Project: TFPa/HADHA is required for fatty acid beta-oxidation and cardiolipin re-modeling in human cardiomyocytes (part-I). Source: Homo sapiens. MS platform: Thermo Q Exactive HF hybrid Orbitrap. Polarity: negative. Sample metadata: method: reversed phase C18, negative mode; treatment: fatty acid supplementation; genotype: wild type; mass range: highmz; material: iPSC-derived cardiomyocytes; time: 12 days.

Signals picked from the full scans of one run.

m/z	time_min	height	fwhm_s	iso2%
1361.5591	0.66	1.0e5	2	39
1285.5708	0.66	2.1e5	2	38
1279.5549	0.66	1.4e5	2	37
1263.5874	0.66	1.1e5	2	38
1307.5671	2.45	7.3e5	3	60
1334.5885	2.45	1.4e5	3	-
1540.0149	3.63	9.3e4	2	46
1561.9963	3.63	9.7e4	2	63
1237.6884	3.77	1.1e5	2	-
1219.6983	3.77	1.9e5	2	26
1255.6958	3.77	1.8e5	3	30
1233.7136	3.77	9.4e5	2	28
1209.6702	3.77	3.5e5	2	61
1315.7179	3.77	2.0e5	2	26
1236.6811	3.77	1.6e5	2	-
1291.6764	3.77	9.3e4	2	64
1544.0455	3.91	4.9e5	2	47
1566.0270	3.91	4.2e5	2	52
1738.0259	3.97	1.5e6	3	54
1630.0431	3.97	2.8e5	2	50
1820.0290	3.97	2.6e5	3	61
1796.9858	3.97	1.4e5	3	-
1760.0067	3.97	1.0e5	3	62
1716.0455	3.97	3.3e6	2	55
1795.9829	3.97	1.4e5	3	-
1656.0591	3.97	1.1e5	2	45
1666.0295	3.97	9.2e4	3	-
1797.9849	3.98	1.2e5	3	-
1823.0146	3.98	1.2e5	3	-
1693.0488	3.99	1.3e5	4	-
1714.0248	4.00	9.3e4	2	-
1764.0411	4.00	2.8e5	2	55
1692.0427	4.00	1.4e5	3	-
1742.0565	4.01	4.8e5	3	52
1689.0182	4.02	1.2e5	3	80
1718.0597	4.02	8.1e5	2	55
1741.0448	4.02	3.1e5	2	-
1667.0390	4.02	2.1e5	2	85
1768.0759	4.03	2.4e6	2	60
1682.0756	4.03	3.4e5	2	54
1706.0752	4.03	2.6e5	2	49
1790.0562	4.03	9.7e5	2	57
1872.0604	4.03	1.7e5	3	65
1261.7428	4.21	2.6e5	3	-
1262.7460	4.22	1.7e5	3	-
1548.0768	4.22	2.0e5	2	43
1570.0579	4.22	1.5e5	2	47
1660.0940	4.22	1.1e5	2	52
1682.0758	4.22	9.2e4	2	59
1241.7398	4.25	2.1e5	3	28
1231.7700	4.31	1.0e5	3	28
1225.7431	4.37	3.7e6	3	27
1261.7200	4.37	1.6e6	3	57
1285.7649	4.37	1.4e6	3	32
1288.7354	4.37	5.6e5	3	30
1672.0755	4.37	4.8e5	3	-
1272.7527	4.37	3.7e5	3	-
1307.7457	4.37	2.7e5	3	-
1565.0647	4.37	1.7e5	3	44
1271.7499	4.38	5.5e5	3	-
1673.0798	4.38	3.9e5	3	20
1694.0562	4.38	3.0e5	3	45
1353.7519	4.38	2.1e5	3	32
1308.7493	4.38	1.9e5	3	16
1367.7669	4.38	1.6e5	3	38
1293.7297	4.38	1.5e5	3	-
1270.7634	4.38	1.4e5	2	-
1693.0480	4.38	1.2e5	3	-
1243.7438	4.38	1.1e5	2	65
1744.0727	4.39	3.6e5	1	57
1615.0818	4.39	1.4e5	7	-
1743.0639	4.39	9.4e4	2	-
1721.0851	4.40	2.3e5	2	-
1698.0890	4.40	1.8e5	2	30
1722.0910	4.40	2.0e6	2	57
1583.0237	4.40	2.0e5	4	-
1876.0884	4.40	1.7e5	2	70
1670.0532	4.41	2.7e5	5	-
1686.1084	4.41	2.5e5	3	47
1712.1206	4.41	1.3e5	4	-
1685.0994	4.42	1.6e5	3	-
1713.1278	4.42	9.9e4	4	-
1771.8112	4.43	2.9e5	2	-
1582.0207	4.43	2.2e5	4	-
1773.4856	4.43	1.9e5	3	-
1684.0905	4.43	1.6e5	3	-
1768.0733	4.43	9.4e4	3	-
1772.1059	4.44	4.4e7	3	59
1748.1063	4.44	2.8e6	3	59
1647.0699	4.44	1.7e6	4	54
1211.7416	4.44	2.9e5	3	31
1772.3959	4.44	2.6e5	3	77
1771.7329	4.44	1.4e5	3	-
1608.0580	4.45	4.3e6	2	50
1794.0859	4.45	1.4e6	4	62
1558.0220	4.45	3.1e5	4	-
1584.0456	4.45	2.7e5	3	-
1770.0873	4.45	2.5e5	4	-
1773.3367	4.45	1.6e5	4	-
1798.1177	4.45	1.3e6	2	56
